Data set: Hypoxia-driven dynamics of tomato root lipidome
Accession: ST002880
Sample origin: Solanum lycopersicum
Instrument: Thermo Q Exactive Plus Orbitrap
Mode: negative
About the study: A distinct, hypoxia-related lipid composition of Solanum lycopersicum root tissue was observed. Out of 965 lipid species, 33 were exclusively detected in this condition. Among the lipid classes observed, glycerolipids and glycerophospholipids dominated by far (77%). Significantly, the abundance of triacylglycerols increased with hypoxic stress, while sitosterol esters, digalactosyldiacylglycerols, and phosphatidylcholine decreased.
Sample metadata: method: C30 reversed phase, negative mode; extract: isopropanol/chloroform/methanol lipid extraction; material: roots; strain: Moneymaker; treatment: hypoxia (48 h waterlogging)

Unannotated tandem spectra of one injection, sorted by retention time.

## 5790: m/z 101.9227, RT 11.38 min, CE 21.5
99.9243 / 100; 101.9227 / 46

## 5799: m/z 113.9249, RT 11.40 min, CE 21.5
59.0486 / 2; 68.9942 / 62; 69.9976 / 55; 97.9299 / 11; 113.9248 / 100

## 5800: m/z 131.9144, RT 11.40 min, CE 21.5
60.8888 / 1; 99.9243 / 14; 100.9322 / 7; 115.9193 / 100

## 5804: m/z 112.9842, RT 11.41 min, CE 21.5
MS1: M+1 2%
68.9942 / 100; 70.3095 / 2; 112.9842 / 10

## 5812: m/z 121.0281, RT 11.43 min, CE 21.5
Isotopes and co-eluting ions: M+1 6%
58.8815 / 4; 64.3605 / 4; 70.3358 / 24; 121.0281 / 100

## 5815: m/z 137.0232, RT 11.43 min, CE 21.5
93.0331 / 97; 137.0231 / 100

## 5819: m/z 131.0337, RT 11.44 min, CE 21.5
86.0200 / 8; 87.0436 / 40; 99.9244 / 53; 113.9248 / 100

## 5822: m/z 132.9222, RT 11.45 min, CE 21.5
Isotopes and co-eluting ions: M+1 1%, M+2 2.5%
100.9321 / 5; 115.9193 / 100; 116.9194 / 4; 116.9268 / 1; 132.9221 / 18

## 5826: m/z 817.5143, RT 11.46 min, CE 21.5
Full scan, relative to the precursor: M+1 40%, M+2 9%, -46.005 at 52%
219.2245 / 5; 227.1608 / 2; 276.7838 / 2; 434.3214 / 2; 543.4411 / 2; 817.5149 / 100

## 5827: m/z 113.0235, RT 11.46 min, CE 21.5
59.0487 / 1; 68.9942 / 100

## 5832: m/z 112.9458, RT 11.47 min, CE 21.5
68.9942 / 100

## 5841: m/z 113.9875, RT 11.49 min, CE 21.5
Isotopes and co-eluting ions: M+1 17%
68.9942 / 100; 69.9976 / 85; 97.9295 / 11; 113.9876 / 20

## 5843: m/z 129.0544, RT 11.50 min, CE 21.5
85.0281 / 93; 86.8727 / 86; 129.0553 / 100

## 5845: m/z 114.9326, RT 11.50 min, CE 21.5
68.9943 / 27; 92.0939 / 5; 97.9297 / 12; 99.9242 / 57; 101.0042 / 5; 114.9327 / 100

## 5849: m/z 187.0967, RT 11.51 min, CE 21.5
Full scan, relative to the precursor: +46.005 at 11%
63.0031 / 4; 68.0991 / 5; 113.9251 / 4; 125.0960 / 37; 142.8966 / 6; 158.8917 / 7; 159.8928 / 10; 187.0968 / 100

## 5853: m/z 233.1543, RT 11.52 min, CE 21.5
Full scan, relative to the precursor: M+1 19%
66.0843 / 2; 70.1300 / 18; 97.2681 / 3; 130.7453 / 2; 158.3656 / 2; 188.9419 / 2; 233.1542 / 100

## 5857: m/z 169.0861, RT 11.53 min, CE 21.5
119.9347 / 9; 122.0133 / 9; 123.0799 / 9; 125.0959 / 100; 169.0859 / 39

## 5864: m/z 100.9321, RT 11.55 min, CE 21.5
91.8581 / 2; 100.9321 / 100

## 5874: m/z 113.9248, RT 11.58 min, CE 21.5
55.0408 / 6; 68.9942 / 80; 69.9976 / 94; 83.0018 / 7; 86.9324 / 7; 94.9780 / 5; 97.9298 / 9; 113.9248 / 100

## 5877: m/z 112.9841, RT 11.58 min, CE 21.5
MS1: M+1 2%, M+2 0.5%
59.0487 / 1; 68.9942 / 100; 112.9842 / 12

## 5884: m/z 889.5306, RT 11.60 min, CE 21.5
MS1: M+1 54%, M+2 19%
68.9942 / 16; 112.9842 / 100; 160.9547 / 2; 237.2374 / 2; 260.7263 / 2; 329.9494 / 2; 741.9191 / 2

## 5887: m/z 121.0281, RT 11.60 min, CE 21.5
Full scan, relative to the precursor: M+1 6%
55.1073 / 4; 71.1371 / 24; 82.2893 / 4; 94.8273 / 5; 106.9403 / 4; 112.6124 / 4; 121.0280 / 100

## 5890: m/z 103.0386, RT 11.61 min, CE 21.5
57.0330 / 100; 59.0485 / 30; 89.0765 / 17; 103.0387 / 54

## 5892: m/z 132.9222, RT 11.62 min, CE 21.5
100.9323 / 4; 115.9193 / 100; 116.9194 / 5; 132.9221 / 20

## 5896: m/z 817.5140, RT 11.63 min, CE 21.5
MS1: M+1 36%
61.9869 / 3; 104.9134 / 4; 162.9218 / 4; 163.9289 / 3; 174.0625 / 3; 196.9632 / 3; 201.1003 / 3; 210.9324 / 3; 219.2239 / 7; 279.2329 / 5; 280.2366 / 4; 402.9279 / 3; 461.2065 / 4; 628.4036 / 3; 767.5444 / 6; 817.5129 / 100

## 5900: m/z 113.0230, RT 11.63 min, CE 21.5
59.0488 / 1; 68.9942 / 100

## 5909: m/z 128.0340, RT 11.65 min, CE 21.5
51.2671 / 8; 57.4781 / 7; 69.7470 / 97; 87.4401 / 7; 104.7255 / 7; 110.0272 / 7; 128.0341 / 100

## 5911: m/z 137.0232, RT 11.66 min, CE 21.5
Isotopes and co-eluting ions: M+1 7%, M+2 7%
52.9161 / 15; 93.0333 / 100; 137.0230 / 82

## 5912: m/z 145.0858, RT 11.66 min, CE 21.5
83.0486 / 15; 96.9563 / 1; 99.0801 / 4; 99.9245 / 3; 100.9321 / 36; 101.0592 / 17; 101.9324 / 3; 115.9193 / 100; 116.9194 / 11; 116.9273 / 4; 127.0386 / 2; 145.0858 / 3

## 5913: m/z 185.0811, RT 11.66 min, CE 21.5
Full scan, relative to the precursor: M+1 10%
57.0506 / 8; 101.9595 / 11; 140.8983 / 19; 141.0908 / 100; 156.8932 / 31; 185.0810 / 71

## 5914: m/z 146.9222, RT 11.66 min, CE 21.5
53.0042 / 22; 90.9322 / 100; 91.9295 / 25; 117.9174 / 50

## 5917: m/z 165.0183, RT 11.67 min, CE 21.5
112.1313 / 8; 121.0281 / 100; 165.0178 / 22

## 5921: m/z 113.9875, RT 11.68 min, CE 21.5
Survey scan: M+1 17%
68.9942 / 100; 69.9976 / 85; 97.9301 / 13; 113.9875 / 18

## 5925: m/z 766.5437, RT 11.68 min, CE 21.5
168.0419 / 2; 279.2329 / 100; 281.2482 / 1; 486.2980 / 2; 504.3096 / 6; 766.5392 / 28

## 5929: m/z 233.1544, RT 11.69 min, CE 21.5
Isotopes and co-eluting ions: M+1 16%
94.9379 / 2; 145.9066 / 2; 188.9404 / 2; 233.1543 / 100

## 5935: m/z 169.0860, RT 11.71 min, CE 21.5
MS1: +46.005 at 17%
123.9872 / 11; 125.0959 / 100; 160.0347 / 10; 169.0861 / 47

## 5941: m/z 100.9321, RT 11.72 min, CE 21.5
57.0855 / 2; 84.0574 / 2; 93.8921 / 2; 100.9321 / 100

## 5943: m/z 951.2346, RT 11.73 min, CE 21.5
74.9891 / 5; 91.0205 / 80; 148.9174 / 4; 149.9360 / 11; 165.0399 / 100; 168.8281 / 3; 193.9255 / 6; 223.0276 / 36; 224.2646 / 4; 239.0597 / 27; 259.7903 / 3; 297.0476 / 12; 313.0793 / 9; 617.5729 / 5; 882.3989 / 5

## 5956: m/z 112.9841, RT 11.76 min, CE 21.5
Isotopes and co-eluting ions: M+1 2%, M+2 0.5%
59.0487 / 1; 68.9942 / 100; 112.9842 / 10

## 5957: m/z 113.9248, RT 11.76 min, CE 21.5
68.9942 / 60; 69.9975 / 53; 97.9296 / 11; 113.9248 / 100

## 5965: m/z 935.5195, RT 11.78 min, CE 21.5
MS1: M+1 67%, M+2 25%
100.9319 / 24; 111.9656 / 2; 115.9193 / 58; 132.9223 / 3; 158.9744 / 100

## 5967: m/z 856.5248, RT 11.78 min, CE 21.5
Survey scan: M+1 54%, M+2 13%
100.9321 / 17; 115.9193 / 48; 158.9744 / 100; 219.1329 / 6; 484.7606 / 3; 490.5168 / 3; 843.5070 / 3

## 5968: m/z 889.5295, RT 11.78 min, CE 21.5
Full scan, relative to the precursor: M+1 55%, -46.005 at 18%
68.9942 / 17; 112.9842 / 100; 208.9942 / 3; 428.4385 / 3; 744.9591 / 3

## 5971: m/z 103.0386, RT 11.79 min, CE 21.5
51.9383 / 12; 57.0331 / 100; 59.0486 / 21; 91.0413 / 12; 103.0385 / 29

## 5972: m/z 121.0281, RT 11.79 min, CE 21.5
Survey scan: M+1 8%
59.9504 / 4; 63.3927 / 4; 67.6172 / 4; 71.1349 / 20; 74.3752 / 5; 117.8449 / 5; 121.0281 / 100

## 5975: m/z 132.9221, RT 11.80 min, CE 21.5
100.9321 / 5; 115.9193 / 100; 116.9196 / 5; 132.9222 / 21

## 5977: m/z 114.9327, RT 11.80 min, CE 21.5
68.9942 / 22; 97.9295 / 10; 99.9242 / 61; 114.9327 / 100

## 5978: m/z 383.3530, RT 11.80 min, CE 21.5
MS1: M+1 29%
50.0059 / 1; 383.3531 / 100

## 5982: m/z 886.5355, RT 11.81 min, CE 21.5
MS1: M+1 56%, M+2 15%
100.9321 / 14; 115.9194 / 41; 131.9830 / 2; 148.8968 / 2; 158.9744 / 100; 164.8114 / 3; 271.9216 / 2; 582.3081 / 3; 805.4139 / 3

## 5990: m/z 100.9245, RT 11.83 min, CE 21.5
62.9916 / 4; 100.9246 / 100

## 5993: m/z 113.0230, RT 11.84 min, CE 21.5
59.0487 / 1; 68.9942 / 100; 70.3087 / 1

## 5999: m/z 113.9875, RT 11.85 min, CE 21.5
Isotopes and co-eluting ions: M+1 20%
68.9942 / 100; 69.9976 / 89; 78.9693 / 4; 97.9299 / 10; 113.9877 / 21

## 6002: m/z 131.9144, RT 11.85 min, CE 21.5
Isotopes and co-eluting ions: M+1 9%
99.9241 / 12; 100.9322 / 4; 112.8801 / 3; 115.9193 / 100; 125.0666 / 3

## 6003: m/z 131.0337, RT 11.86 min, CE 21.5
56.0623 / 11; 87.0435 / 46; 99.9241 / 43; 113.9247 / 100; 131.0334 / 25

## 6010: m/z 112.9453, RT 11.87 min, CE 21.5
59.0487 / 1; 68.9942 / 100

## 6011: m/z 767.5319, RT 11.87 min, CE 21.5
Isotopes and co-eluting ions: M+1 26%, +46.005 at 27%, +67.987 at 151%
69.9447 / 5; 69.9487 / 19; 160.1369 / 2; 168.0424 / 2; 255.2338 / 11; 277.2173 / 19; 278.2203 / 17; 279.2330 / 39; 280.2362 / 19; 281.2486 / 20; 282.2508 / 16; 427.0204 / 2; 466.2661 / 2; 505.3162 / 3; 506.0427 / 2; 511.2945 / 5; 755.8619 / 2; 767.5359 / 100

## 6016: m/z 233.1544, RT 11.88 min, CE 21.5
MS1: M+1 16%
70.7551 / 5; 70.7593 / 7; 71.5063 / 2; 83.0485 / 2; 96.8734 / 2; 188.2661 / 2; 209.5173 / 2; 216.6006 / 2; 233.1543 / 100

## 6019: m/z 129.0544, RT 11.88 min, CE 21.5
51.9475 / 54; 53.0328 / 55; 85.0279 / 100; 120.9351 / 52

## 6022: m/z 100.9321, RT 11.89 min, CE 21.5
52.6521 / 1; 70.3704 / 11; 100.9321 / 100

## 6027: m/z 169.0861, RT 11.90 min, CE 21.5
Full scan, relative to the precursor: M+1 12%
51.0116 / 6; 81.9187 / 7; 125.0958 / 100; 143.0676 / 8; 169.0857 / 29

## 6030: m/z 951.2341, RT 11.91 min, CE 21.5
73.0221 / 4; 91.0206 / 82; 92.9996 / 6; 110.8715 / 4; 119.9577 / 3; 149.0079 / 6; 165.0398 / 100; 223.0277 / 46; 239.0590 / 39; 245.0074 / 4; 297.0478 / 14; 313.0776 / 5; 327.3833 / 4; 504.8372 / 4; 538.8794 / 5; 790.9824 / 5

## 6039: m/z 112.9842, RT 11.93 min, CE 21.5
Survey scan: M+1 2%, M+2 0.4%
68.9942 / 100; 112.9842 / 11

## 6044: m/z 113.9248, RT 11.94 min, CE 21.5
68.9942 / 71; 69.9976 / 62; 70.0279 / 3; 97.9297 / 9; 113.9248 / 100

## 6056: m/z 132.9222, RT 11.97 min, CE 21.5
100.9322 / 5; 115.9193 / 100; 116.9197 / 3; 132.9221 / 22

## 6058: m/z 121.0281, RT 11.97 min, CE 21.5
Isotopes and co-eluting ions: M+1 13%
51.8321 / 4; 52.0467 / 4; 70.2148 / 11; 70.2191 / 29; 80.6574 / 4; 97.2664 / 7; 104.4773 / 4; 121.0282 / 100

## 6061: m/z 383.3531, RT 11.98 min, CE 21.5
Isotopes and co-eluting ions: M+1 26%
337.3501 / 1; 383.3531 / 100

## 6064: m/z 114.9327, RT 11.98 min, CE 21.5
68.9942 / 28; 97.9297 / 10; 99.9243 / 60; 114.9327 / 100

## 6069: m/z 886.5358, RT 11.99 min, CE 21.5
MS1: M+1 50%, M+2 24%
71.0779 / 3; 78.9574 / 4; 100.9319 / 15; 115.9194 / 43; 136.1714 / 3; 158.9745 / 100; 214.0481 / 8; 219.1816 / 4; 398.8538 / 3; 476.2747 / 6; 578.1987 / 6; 611.6913 / 4; 794.4292 / 9

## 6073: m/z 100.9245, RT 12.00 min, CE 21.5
99.9243 / 32; 100.9245 / 32; 100.9321 / 100; 101.0230 / 1

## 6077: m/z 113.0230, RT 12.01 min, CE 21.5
59.0486 / 1; 68.9942 / 100

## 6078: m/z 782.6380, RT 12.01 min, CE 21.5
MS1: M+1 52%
64.0723 / 1; 124.0529 / 1; 168.0412 / 1; 212.1753 / 1; 319.2212 / 1; 376.9050 / 1; 722.4854 / 2; 722.6166 / 100; 751.8701 / 1

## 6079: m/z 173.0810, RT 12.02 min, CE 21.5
59.0124 / 12; 111.0802 / 57; 116.9271 / 8; 126.0350 / 9; 173.0808 / 100

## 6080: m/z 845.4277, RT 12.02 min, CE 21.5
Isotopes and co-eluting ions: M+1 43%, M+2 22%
79.8832 / 2; 93.9388 / 4; 219.1016 / 4; 236.9253 / 3; 252.9207 / 3; 511.6031 / 3; 754.3878 / 5; 809.4032 / 4; 827.4169 / 8; 845.4261 / 100

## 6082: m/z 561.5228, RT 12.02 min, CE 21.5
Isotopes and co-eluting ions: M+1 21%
223.1567 / 29; 257.0039 / 27; 276.1558 / 32; 285.8095 / 33; 515.5179 / 100; 540.9047 / 31
